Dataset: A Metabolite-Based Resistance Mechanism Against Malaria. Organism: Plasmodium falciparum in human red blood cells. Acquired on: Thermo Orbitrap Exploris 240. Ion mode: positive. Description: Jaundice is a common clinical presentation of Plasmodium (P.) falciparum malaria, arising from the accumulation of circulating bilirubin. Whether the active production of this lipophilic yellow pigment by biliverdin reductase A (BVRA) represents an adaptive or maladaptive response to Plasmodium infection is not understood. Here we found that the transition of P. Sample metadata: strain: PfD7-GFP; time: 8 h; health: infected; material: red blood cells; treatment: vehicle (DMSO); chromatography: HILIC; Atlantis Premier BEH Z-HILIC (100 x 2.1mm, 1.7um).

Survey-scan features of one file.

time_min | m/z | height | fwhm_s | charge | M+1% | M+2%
15.85 | 882.4092 | 3.4e5 | 6 | - | - | -
15.85 | 850.1690 | 3.4e5 | 15 | - | - | -
15.85 | 840.7770 | 3.4e5 | 18 | - | - | -
15.85 | 836.1251 | 3.2e5 | 12 | - | - | -
15.85 | 756.5998 | 2.6e5 | 10 | - | - | -
15.85 | 892.5286 | 2.4e5 | 11 | - | - | -
15.85 | 894.4082 | 2.2e5 | 10 | - | - | -
15.85 | 98.9810 | 2.1e5 | 19 | - | - | -
15.85 | 613.1860 | 1.8e5 | 6 | - | - | -
15.85 | 670.0762 | 1.6e5 | 9 | - | - | -
15.85 | 93.5068 | 1.6e5 | 21 | - | - | -
15.87 | 723.2870 | 4.9e5 | 9 | - | - | -
15.87 | 887.9977 | 4.8e5 | 24 | - | - | -
15.87 | 892.9979 | 4.6e5 | 10 | - | - | -
15.87 | 889.5286 | 4.5e5 | 6 | - | - | -
15.87 | 799.9439 | 4.4e5 | 13 | - | - | -
15.87 | 794.7877 | 3.8e5 | 16 | - | - | -
15.87 | 888.2328 | 3.6e5 | 27 | - | - | -
15.87 | 841.8884 | 3.5e5 | 16 | 3 | 173 | -
15.87 | 846.7736 | 3.4e5 | 15 | - | - | -
15.87 | 858.2826 | 3.1e5 | 6 | - | - | -
15.87 | 844.0561 | 3.1e5 | 19 | - | - | -
15.87 | 170.1172 | 3.0e5 | 50 | - | - | -
15.87 | 890.1761 | 2.4e5 | 18 | - | - | -
15.87 | 844.8842 | 2.3e5 | 12 | - | - | -
15.87 | 794.3155 | 2.1e5 | 16 | - | - | -
15.87 | 795.2626 | 1.6e5 | 12 | - | - | -
15.88 | 759.6022 | 6.1e5 | 12 | - | - | -
15.88 | 843.4438 | 5.8e5 | 7 | 2 | 128 | -
15.88 | 798.2633 | 5.5e5 | 8 | - | - | -
15.88 | 839.6649 | 4.4e5 | 16 | - | - | -
15.88 | 888.1154 | 4.3e5 | 11 | - | - | -
15.88 | 844.0000 | 4.3e5 | 17 | - | - | -
15.88 | 891.3540 | 3.4e5 | 28 | - | - | -
15.88 | 93.4821 | 3.3e5 | 68 | - | - | -
15.88 | 838.2201 | 3.0e5 | 13 | - | - | -
15.88 | 889.4113 | 3.0e5 | 7 | - | - | -
15.88 | 757.7017 | 3.0e5 | 15 | - | - | -
15.88 | 93.4883 | 2.9e5 | 69 | - | - | -
15.88 | 794.5766 | 2.8e5 | 51 | - | - | -
15.88 | 805.4230 | 2.8e5 | 9 | - | - | -
15.88 | 802.3129 | 2.7e5 | 19 | - | - | -
15.88 | 888.4089 | 2.7e5 | 41 | - | - | -
15.88 | 842.9438 | 2.6e5 | 43 | - | - | -
15.88 | 93.4945 | 2.4e5 | 67 | - | - | -
15.88 | 839.9431 | 2.2e5 | 30 | - | - | -
15.88 | 838.3857 | 2.1e5 | 10 | - | - | -
15.88 | 651.1142 | 1.9e5 | 7 | - | - | -
15.88 | 850.7807 | 1.5e5 | 7 | - | - | -
15.90 | 893.1165 | 6.2e5 | 8 | - | - | -
15.90 | 889.8811 | 5.7e5 | 32 | - | - | -
15.90 | 843.3317 | 5.4e5 | 10 | - | - | -
15.90 | 800.1551 | 4.1e5 | 25 | - | - | -
15.90 | 850.4477 | 4.0e5 | 19 | - | - | -
15.90 | 839.2221 | 3.9e5 | 9 | 2 | 88 | -
15.90 | 837.0544 | 3.9e5 | 8 | - | - | -
15.90 | 892.4107 | 3.7e5 | 13 | - | - | -
15.90 | 889.4676 | 3.4e5 | 6 | - | - | -
15.90 | 850.5037 | 3.1e5 | 24 | - | - | -
15.90 | 888.4688 | 2.5e5 | 20 | - | - | -
15.90 | 887.5248 | 2.3e5 | 21 | - | - | -
15.90 | 758.1499 | 2.0e5 | 42 | - | - | -
15.90 | 858.3380 | 1.9e5 | 7 | - | - | -
15.90 | 792.9442 | 1.7e5 | 7 | - | - | -
15.91 | 891.4693 | 3.9e5 | 4 | - | - | -
15.91 | 885.5206 | 3.0e5 | 8 | - | - | -
15.91 | 858.2262 | 2.5e5 | 6 | - | - | -
15.91 | 837.6616 | 1.9e5 | 9 | 3 | 241 | -
15.93 | 838.1083 | 5.6e5 | 7 | 1 | 53 | -
15.93 | 839.4992 | 4.6e5 | 9 | - | - | -
15.93 | 794.1016 | 4.3e5 | 6 | - | - | -
15.93 | 800.3666 | 3.1e5 | 6 | - | - | -
15.93 | 794.9987 | 2.7e5 | 15 | - | - | -
15.93 | 839.2793 | 2.2e5 | 15 | - | - | -
15.93 | 845.8870 | 2.2e5 | 8 | - | - | -
15.93 | 754.4472 | 1.5e5 | 4 | - | - | -
15.94 | 839.0534 | 5.1e5 | 6 | 2 | 62 | -
15.94 | 887.3495 | 3.6e5 | 24 | - | - | -
15.94 | 882.6327 | 2.7e5 | 13 | - | - | -
15.94 | 796.6844 | 2.4e5 | 5 | - | - | -
15.94 | 882.3533 | 2.4e5 | 24 | - | - | -
15.94 | 890.2338 | 2.3e5 | 6 | - | - | -
15.94 | 795.1577 | 1.9e5 | 8 | - | - | -
15.94 | 795.3156 | 1.8e5 | 8 | - | - | -
15.94 | 886.5842 | 1.5e5 | 5 | - | - | -
15.94 | 850.5594 | 1.5e5 | 9 | - | - | -
15.94 | 305.3027 | 1.5e5 | 44 | - | - | -
15.96 | 892.9392 | 3.9e5 | 14 | - | - | -
15.96 | 893.5879 | 2.9e5 | 15 | - | - | -
15.96 | 800.4193 | 2.9e5 | 7 | - | - | -
15.96 | 890.1156 | 2.8e5 | 35 | - | - | -
15.96 | 794.4201 | 2.6e5 | 7 | - | - | -
15.96 | 758.3508 | 2.3e5 | 14 | - | - | -
15.96 | 847.0518 | 2.1e5 | 7 | - | - | -
15.96 | 892.6449 | 1.7e5 | 16 | - | - | -
15.98 | 838.1645 | 4.3e5 | 14 | - | - | -
15.98 | 779.7000 | 4.1e5 | 19 | - | - | -
15.98 | 893.7608 | 3.6e5 | 21 | - | - | -
15.98 | 779.4264 | 3.3e5 | 60 | - | - | -
15.98 | 893.9943 | 3.1e5 | 24 | - | - | -
15.98 | 896.6444 | 3.0e5 | 19 | - | - | -
15.98 | 800.2602 | 2.9e5 | 14 | - | - | -
15.98 | 892.4687 | 2.6e5 | 26 | - | - | -
15.98 | 837.2193 | 2.6e5 | 21 | - | - | -
15.98 | 888.8213 | 2.2e5 | 7 | - | - | -
15.98 | 813.1105 | 1.8e5 | 6 | - | - | -
15.99 | 844.7758 | 3.9e5 | 16 | - | - | -
15.99 | 802.2080 | 2.2e5 | 22 | - | - | -
15.99 | 885.9110 | 2.1e5 | 7 | - | - | -
15.99 | 892.7609 | 1.9e5 | 11 | - | - | -
16.01 | 805.5823 | 4.1e5 | 11 | - | - | -
16.01 | 893.5284 | 3.9e5 | 16 | - | - | -
16.01 | 887.2323 | 2.8e5 | 5 | - | - | -
16.01 | 756.3490 | 2.7e5 | 13 | - | - | -
16.01 | 758.2509 | 2.5e5 | 10 | - | - | -
16.01 | 846.6629 | 2.5e5 | 14 | 2 | 91 | -
16.01 | 896.7613 | 2.3e5 | 10 | - | - | -
16.01 | 802.4703 | 2.1e5 | 6 | - | - | -
16.01 | 888.7608 | 1.8e5 | 8 | - | - | -
16.01 | 892.5876 | 1.7e5 | 9 | - | - | -
16.02 | 800.0494 | 4.0e5 | 21 | - | - | -
16.02 | 844.1095 | 3.6e5 | 6 | - | - | -
16.02 | 889.0574 | 2.9e5 | 17 | - | - | -
16.02 | 805.4754 | 1.9e5 | 7 | - | - | -
16.02 | 805.4242 | 1.9e5 | 19 | - | - | -
16.02 | 793.3137 | 1.7e5 | 7 | - | - | -
16.04 | 893.9362 | 3.4e5 | 15 | - | - | -
16.04 | 837.4415 | 3.3e5 | 15 | - | - | -
16.04 | 799.8396 | 1.9e5 | 10 | - | - | -
16.04 | 759.7997 | 1.8e5 | 9 | - | - | -
16.04 | 846.9960 | 1.8e5 | 14 | - | - | -
16.05 | 887.2896 | 3.9e5 | 8 | - | - | -
16.05 | 846.7748 | 3.6e5 | 12 | - | - | -
16.05 | 798.8921 | 3.1e5 | 21 | - | - | -
16.05 | 758.3999 | 3.0e5 | 13 | - | - | -
16.05 | 756.3004 | 1.7e5 | 9 | - | - | -
16.05 | 799.7885 | 1.7e5 | 8 | - | - | -
16.07 | 799.0517 | 5.0e5 | 8 | - | - | -
16.07 | 844.3853 | 4.1e5 | 15 | - | - | -
16.07 | 892.8204 | 3.2e5 | 14 | - | - | -
16.07 | 759.0995 | 3.0e5 | 6 | - | - | -
16.07 | 794.6306 | 2.8e5 | 9 | - | - | -
16.07 | 888.5262 | 2.7e5 | 11 | - | - | -
16.07 | 836.2156 | 2.2e5 | 10 | - | - | -
16.07 | 858.4492 | 2.1e5 | 10 | - | - | -
16.07 | 858.3935 | 2.0e5 | 10 | - | - | -
16.07 | 836.3311 | 1.9e5 | 8 | - | - | -
16.07 | 886.2914 | 1.8e5 | 13 | - | - | -
16.07 | 88.5796 | 1.7e5 | 67 | - | - | -
16.07 | 756.9006 | 1.5e5 | 6 | - | - | -
16.07 | 885.4080 | 1.3e5 | 7 | 3 | 160 | -
16.08 | 793.9973 | 4.1e5 | 27 | - | - | -
16.08 | 844.3287 | 4.1e5 | 31 | - | - | -
16.08 | 756.5497 | 3.3e5 | 8 | - | - | -
16.08 | 839.6657 | 2.8e5 | 17 | - | - | -
16.08 | 805.7403 | 2.4e5 | 21 | - | - | -
16.08 | 882.5206 | 2.3e5 | 20 | - | - | -
16.08 | 688.5927 | 2.3e5 | 9 | - | - | -
16.08 | 795.7358 | 1.9e5 | 14 | - | - | -
16.08 | 801.3119 | 1.6e5 | 8 | - | - | -
16.08 | 837.0531 | 1.4e5 | 6 | - | - | -
16.10 | 796.4208 | 4.2e5 | 6 | - | - | -
16.10 | 839.6113 | 3.3e5 | 6 | - | - | -
16.10 | 850.1140 | 3.0e5 | 8 | - | - | -
16.10 | 800.3665 | 2.9e5 | 15 | - | - | -
16.10 | 858.1699 | 2.3e5 | 12 | - | - | -
16.10 | 756.6002 | 2.3e5 | 18 | - | - | -
16.10 | 760.2985 | 1.9e5 | 7 | - | - | -
16.10 | 800.4724 | 1.7e5 | 12 | - | - | -
16.10 | 144.9565 | 1.2e5 | 12 | - | - | -
16.11 | 841.8884 | 4.3e5 | 11 | - | - | -
16.11 | 723.4786 | 3.3e5 | 26 | - | - | -
16.11 | 378.0571 | 2.5e5 | 7 | - | - | -
16.11 | 793.8923 | 2.3e5 | 14 | - | - | -
16.11 | 802.2604 | 2.2e5 | 8 | - | - | -
16.13 | 840.6658 | 4.6e5 | 27 | - | - | -
16.13 | 723.1919 | 3.8e5 | 14 | - | - | -
16.13 | 721.0485 | 3.4e5 | 6 | - | - | -
16.13 | 843.2201 | 2.9e5 | 45 | - | - | -
16.13 | 756.4997 | 2.7e5 | 19 | - | - | -
16.13 | 887.1134 | 2.0e5 | 17 | - | - | -
16.13 | 795.6297 | 1.7e5 | 18 | - | - | -
16.14 | 759.5517 | 5.3e5 | 36 | - | - | -
16.14 | 759.1498 | 3.3e5 | 44 | - | - | -
16.14 | 858.2819 | 3.2e5 | 10 | - | - | -
16.14 | 723.4312 | 2.7e5 | 13 | - | - | -
16.14 | 888.9977 | 2.6e5 | 7 | - | - | -
16.14 | 838.2759 | 2.4e5 | 6 | - | - | -
16.14 | 845.7752 | 2.3e5 | 8 | - | - | -
16.14 | 887.8819 | 2.0e5 | 6 | - | - | -
16.14 | 795.8397 | 1.5e5 | 6 | - | - | -
16.14 | 199.1801 | 1.4e5 | 26 | - | - | -
16.16 | 793.9454 | 3.6e5 | 4 | - | - | -
16.16 | 858.3369 | 2.7e5 | 10 | - | - | -
16.16 | 793.7876 | 2.5e5 | 15 | - | - | -
16.16 | 889.1149 | 2.3e5 | 16 | - | - | -
16.16 | 759.9973 | 2.0e5 | 13 | - | - | -
16.16 | 839.1629 | 2.0e5 | 5 | - | - | -
16.16 | 836.3856 | 1.8e5 | 6 | - | - | -
16.16 | 758.3990 | 1.8e5 | 5 | - | - | -
16.18 | 796.2096 | 5.4e5 | 6 | - | - | -
16.18 | 892.8789 | 3.6e5 | 21 | - | - | -
16.18 | 796.5255 | 3.4e5 | 17 | - | - | -
16.18 | 840.0523 | 2.9e5 | 11 | - | - | -
16.18 | 847.0524 | 2.7e5 | 12 | - | - | -
16.18 | 795.4727 | 2.4e5 | 15 | - | - | -
16.18 | 799.7872 | 2.3e5 | 12 | - | - | -
16.18 | 796.5781 | 2.0e5 | 9 | - | - | -
16.18 | 758.7494 | 1.6e5 | 14 | - | - | -
16.19 | 844.4958 | 5.6e5 | 19 | - | - | -
16.19 | 757.6514 | 5.0e5 | 15 | - | - | -
16.19 | 840.2206 | 4.6e5 | 20 | - | - | -
16.19 | 844.6068 | 4.2e5 | 27 | - | - | -
16.19 | 887.4677 | 2.9e5 | 17 | - | - | -
16.19 | 805.8448 | 2.7e5 | 26 | - | - | -
16.19 | 837.1637 | 2.3e5 | 20 | - | - | -
16.19 | 846.4957 | 2.1e5 | 7 | - | - | -
16.19 | 836.2789 | 1.7e5 | 11 | - | - | -
16.19 | 98.9744 | 1.7e5 | 22 | - | - | -
16.19 | 813.0566 | 1.4e5 | 10 | - | - | -
16.21 | 755.0480 | 4.1e5 | 9 | - | - | -
16.21 | 844.2181 | 4.0e5 | 7 | - | - | -
16.21 | 721.4781 | 3.4e5 | 10 | - | - | -
16.21 | 798.5261 | 3.3e5 | 22 | - | - | -
16.21 | 794.1557 | 3.0e5 | 6 | - | - | -
16.21 | 843.1108 | 2.8e5 | 16 | - | - | -
16.21 | 837.3869 | 2.8e5 | 22 | 1 | 67 | -
16.21 | 779.8816 | 2.7e5 | 7 | - | - | -
16.21 | 885.3506 | 2.4e5 | 5 | - | - | -
16.21 | 88.5679 | 2.2e5 | 80 | - | - | -
16.21 | 688.5468 | 2.2e5 | 9 | - | - | -
16.21 | 804.6301 | 2.0e5 | 6 | - | - | -
16.21 | 762.3482 | 1.4e5 | 7 | - | - | -
16.21 | 894.5234 | 1.3e5 | 6 | - | - | -
16.21 | 805.3111 | 1.3e5 | 7 | - | - | -
16.22 | 889.7036 | 4.5e5 | 9 | - | - | -
16.22 | 795.3672 | 3.0e5 | 7 | - | - | -
16.22 | 795.5780 | 3.0e5 | 11 | - | - | -
16.22 | 794.2607 | 2.4e5 | 25 | - | - | -
16.22 | 795.3150 | 1.8e5 | 10 | - | - | -
16.22 | 844.9983 | 1.6e5 | 24 | - | - | -
16.22 | 844.8303 | 1.6e5 | 14 | - | - | -
16.22 | 848.3290 | 1.6e5 | 9 | - | - | -
16.24 | 838.7755 | 4.3e5 | 17 | - | - | -
16.24 | 887.2902 | 3.4e5 | 16 | - | - | -
16.24 | 843.1643 | 2.5e5 | 25 | - | - | -
16.24 | 893.7019 | 2.1e5 | 6 | - | - | -
16.24 | 758.4503 | 2.1e5 | 22 | - | - | -
16.24 | 760.0487 | 1.5e5 | 8 | - | - | -
16.25 | 893.0573 | 4.5e5 | 18 | - | - | -
16.25 | 779.5176 | 4.2e5 | 22 | - | - | -
16.25 | 838.7207 | 4.1e5 | 13 | - | - | -
16.25 | 794.5779 | 3.4e5 | 25 | - | - | -
16.25 | 839.5536 | 3.0e5 | 15 | - | - | -
16.25 | 846.8299 | 2.6e5 | 11 | - | - | -
16.25 | 805.4768 | 2.4e5 | 16 | - | - | -
16.25 | 896.5835 | 2.3e5 | 27 | - | - | -
16.25 | 893.6453 | 2.1e5 | 9 | - | - | -
16.25 | 765.4028 | 1.7e5 | 8 | - | - | -
16.25 | 795.0509 | 1.7e5 | 8 | - | - | -
16.27 | 756.4503 | 3.8e5 | 42 | - | - | -
16.27 | 795.4192 | 3.6e5 | 18 | - | - | -
16.27 | 885.5774 | 3.4e5 | 27 | 1 | 54 | -
16.27 | 885.7980 | 3.3e5 | 13 | - | - | -
16.27 | 779.3350 | 3.2e5 | 19 | - | - | -
16.27 | 721.5254 | 3.0e5 | 8 | - | - | -
16.27 | 839.3326 | 2.7e5 | 35 | - | - | -
16.27 | 890.1759 | 2.5e5 | 5 | - | - | -
16.27 | 835.7200 | 2.1e5 | 8 | - | - | -
16.27 | 889.4674 | 2.1e5 | 8 | - | - | -
16.27 | 797.7366 | 2.1e5 | 30 | - | - | -
16.27 | 88.5738 | 2.0e5 | 77 | - | - | -
16.27 | 813.1605 | 1.9e5 | 13 | - | - | -
16.27 | 428.0359 | 1.7e5 | 37 | - | - | -
16.27 | 794.3677 | 1.7e5 | 7 | - | - | -
16.27 | 754.2984 | 1.5e5 | 6 | - | - | -
16.27 | 93.4574 | 1.2e5 | 14 | - | - | -
16.28 | 799.9967 | 3.5e5 | 5 | - | - | -
16.28 | 795.4721 | 2.9e5 | 21 | - | - | -
16.28 | 794.9461 | 2.9e5 | 5 | - | - | -
16.28 | 797.6333 | 2.7e5 | 14 | - | - | -
16.28 | 838.5531 | 2.5e5 | 21 | - | - | -
16.28 | 756.3506 | 2.5e5 | 4 | - | - | -
16.28 | 794.9991 | 2.3e5 | 19 | - | - | -
16.28 | 890.2329 | 2.2e5 | 18 | - | - | -
16.28 | 802.2608 | 2.1e5 | 11 | - | - | -
16.28 | 756.4007 | 2.1e5 | 9 | - | - | -
16.28 | 839.9983 | 1.9e5 | 14 | - | - | -
16.28 | 714.7251 | 1.7e5 | 16 | - | - | -
16.28 | 888.7649 | 1.6e5 | 6 | - | - | -
16.28 | 792.9974 | 1.2e5 | 9 | - | - | -
16.30 | 840.5547 | 5.3e5 | 21 | - | - | -
16.30 | 840.8879 | 3.8e5 | 14 | - | - | -
16.30 | 798.9462 | 3.8e5 | 9 | - | - | -
16.30 | 796.6837 | 3.7e5 | 17 | - | - | -
16.30 | 887.4098 | 3.0e5 | 18 | - | - | -
16.30 | 890.2940 | 2.6e5 | 10 | - | - | -
16.30 | 802.3661 | 2.4e5 | 18 | - | - | -
16.30 | 758.3004 | 2.2e5 | 8 | - | - | -
16.30 | 837.7202 | 1.8e5 | 8 | - | - | -
16.30 | 893.5886 | 1.8e5 | 19 | - | - | -
16.30 | 756.6002 | 1.7e5 | 12 | - | - | -
16.32 | 843.3313 | 5.1e5 | 7 | - | - | -
16.32 | 840.1096 | 3.9e5 | 19 | - | - | -
16.32 | 805.6882 | 3.0e5 | 30 | - | - | -
16.32 | 800.4197 | 2.5e5 | 15 | - | - | -
16.32 | 846.7188 | 2.4e5 | 36 | - | - | -
16.32 | 759.7513 | 2.3e5 | 16 | - | - | -
16.32 | 887.5256 | 2.2e5 | 12 | - | - | -
16.32 | 887.8794 | 1.9e5 | 18 | - | - | -
16.32 | 885.4076 | 1.9e5 | 7 | 3 | 112 | -
16.32 | 845.2772 | 1.8e5 | 14 | - | - | -
16.32 | 795.2094 | 1.6e5 | 8 | - | - | -
16.32 | 896.8781 | 1.3e5 | 13 | - | - | -
16.33 | 796.3155 | 6.0e5 | 9 | - | - | -
16.33 | 842.1094 | 4.6e5 | 6 | - | - | -
16.33 | 890.3525 | 4.4e5 | 30 | - | - | -
16.33 | 759.2005 | 3.8e5 | 28 | - | - | -
16.33 | 838.4965 | 3.6e5 | 5 | - | - | -
16.33 | 846.6638 | 2.7e5 | 16 | - | - | -
16.33 | 759.8512 | 2.0e5 | 7 | - | - | -
16.33 | 895.2321 | 1.9e5 | 10 | - | - | -
16.33 | 798.8407 | 1.8e5 | 18 | - | - | -
16.33 | 845.8291 | 1.6e5 | 15 | - | - | -
16.33 | 722.5244 | 1.6e5 | 5 | - | - | -
16.33 | 60.0442 | 1.2e5 | 30 | - | - | -
16.33 | 846.5505 | 1.1e5 | 4 | - | - | -
16.35 | 794.5249 | 3.4e5 | 20 | - | - | -
16.35 | 837.2207 | 3.2e5 | 14 | - | - | -
16.35 | 805.5297 | 3.1e5 | 14 | - | - | -
16.35 | 885.4649 | 2.9e5 | 30 | - | - | -
16.35 | 839.8324 | 2.4e5 | 6 | - | - | -
16.35 | 837.4978 | 1.9e5 | 17 | - | - | -
16.35 | 756.2493 | 1.8e5 | 19 | - | - | -
16.36 | 840.6672 | 4.7e5 | 9 | - | - | -
16.36 | 797.8945 | 4.1e5 | 31 | - | - | -
16.36 | 882.5764 | 2.6e5 | 11 | - | - | -
16.36 | 839.2189 | 2.5e5 | 8 | - | - | -
16.36 | 887.1730 | 2.3e5 | 31 | - | - | -
16.36 | 800.4732 | 2.0e5 | 6 | - | - | -
16.36 | 858.3935 | 1.6e5 | 5 | - | - | -
16.38 | 846.8861 | 2.5e5 | 17 | - | - | -
16.38 | 838.3306 | 2.1e5 | 6 | - | - | -
16.38 | 801.3654 | 1.9e5 | 12 | - | - | -
16.38 | 136.0615 | 1.1e5 | 9 | - | - | -
16.39 | 794.7880 | 4.8e5 | 28 | - | - | -
16.39 | 721.1441 | 4.7e5 | 22 | - | - | -
16.39 | 839.1642 | 3.5e5 | 28 | - | - | -
16.39 | 799.8385 | 3.0e5 | 22 | - | - | -
16.39 | 838.6085 | 2.9e5 | 27 | - | - | -
16.39 | 794.6308 | 2.7e5 | 6 | - | - | -
16.39 | 802.3129 | 2.6e5 | 20 | - | - | -
16.39 | 839.2768 | 2.3e5 | 19 | - | - | -
16.39 | 800.3135 | 2.2e5 | 29 | - | - | -
16.39 | 850.1715 | 2.0e5 | 6 | - | - | -
16.39 | 889.1154 | 1.8e5 | 15 | - | - | -
16.39 | 793.1034 | 1.6e5 | 8 | - | - | -
16.41 | 843.2758 | 3.7e5 | 10 | - | - | -
16.41 | 889.5862 | 3.7e5 | 11 | - | - | -
16.41 | 894.4656 | 3.4e5 | 29 | - | - | -
16.41 | 805.5822 | 3.2e5 | 10 | - | - | -
16.41 | 759.1005 | 2.9e5 | 14 | - | - | -
16.41 | 756.9501 | 2.8e5 | 35 | - | - | -
16.41 | 894.2894 | 2.6e5 | 26 | - | - | -
16.41 | 896.7042 | 2.2e5 | 23 | - | - | -
16.41 | 714.6415 | 1.9e5 | 5 | - | - | -
16.41 | 889.2338 | 1.7e5 | 11 | - | - | -
16.41 | 98.9810 | 1.4e5 | 18 | - | - | -
16.42 | 844.1627 | 4.2e5 | 6 | - | - | -
16.42 | 844.2733 | 3.7e5 | 7 | - | - | -
16.42 | 893.8186 | 3.1e5 | 34 | - | - | -
16.42 | 844.7183 | 2.6e5 | 37 | - | - | -
16.42 | 756.7005 | 2.6e5 | 11 | - | - | -
16.42 | 858.3359 | 2.6e5 | 16 | - | - | -
16.42 | 779.8827 | 2.1e5 | 16 | - | - | -
16.42 | 756.6501 | 2.0e5 | 9 | - | - | -
16.44 | 838.9428 | 6.3e5 | 6 | - | - | -
16.44 | 894.1136 | 4.8e5 | 9 | - | - | -
16.44 | 844.5506 | 3.8e5 | 10 | - | - | -
16.44 | 797.8420 | 3.6e5 | 6 | - | - | -
16.44 | 837.5529 | 1.9e5 | 7 | - | - | -
16.44 | 848.2737 | 1.3e5 | 6 | - | - | -
16.44 | 115.1227 | 1.1e5 | 7 | - | - | -
16.45 | 842.1659 | 5.4e5 | 11 | - | - | -
16.45 | 838.8873 | 4.4e5 | 11 | - | - | -
16.45 | 796.6841 | 3.6e5 | 6 | - | - | -
16.45 | 840.1651 | 3.5e5 | 11 | 3 | 227 | -
16.45 | 894.4075 | 3.0e5 | 22 | - | - | -
16.45 | 888.8228 | 2.8e5 | 6 | - | - | -
16.45 | 760.1979 | 2.4e5 | 16 | - | - | -
16.45 | 885.8531 | 2.2e5 | 26 | - | - | -
16.45 | 885.3494 | 2.1e5 | 6 | 3 | 140 | -
16.45 | 813.3205 | 2.0e5 | 11 | - | - | -
16.45 | 98.9679 | 1.5e5 | 17 | - | - | -
16.47 | 888.3507 | 3.9e5 | 32 | - | - | -
16.47 | 888.4677 | 2.7e5 | 4 | - | - | -
16.47 | 846.7740 | 2.4e5 | 21 | - | - | -
16.47 | 760.2476 | 2.3e5 | 17 | - | - | -
16.47 | 794.2602 | 2.3e5 | 6 | - | - | -
16.47 | 799.7365 | 2.0e5 | 6 | - | - | -
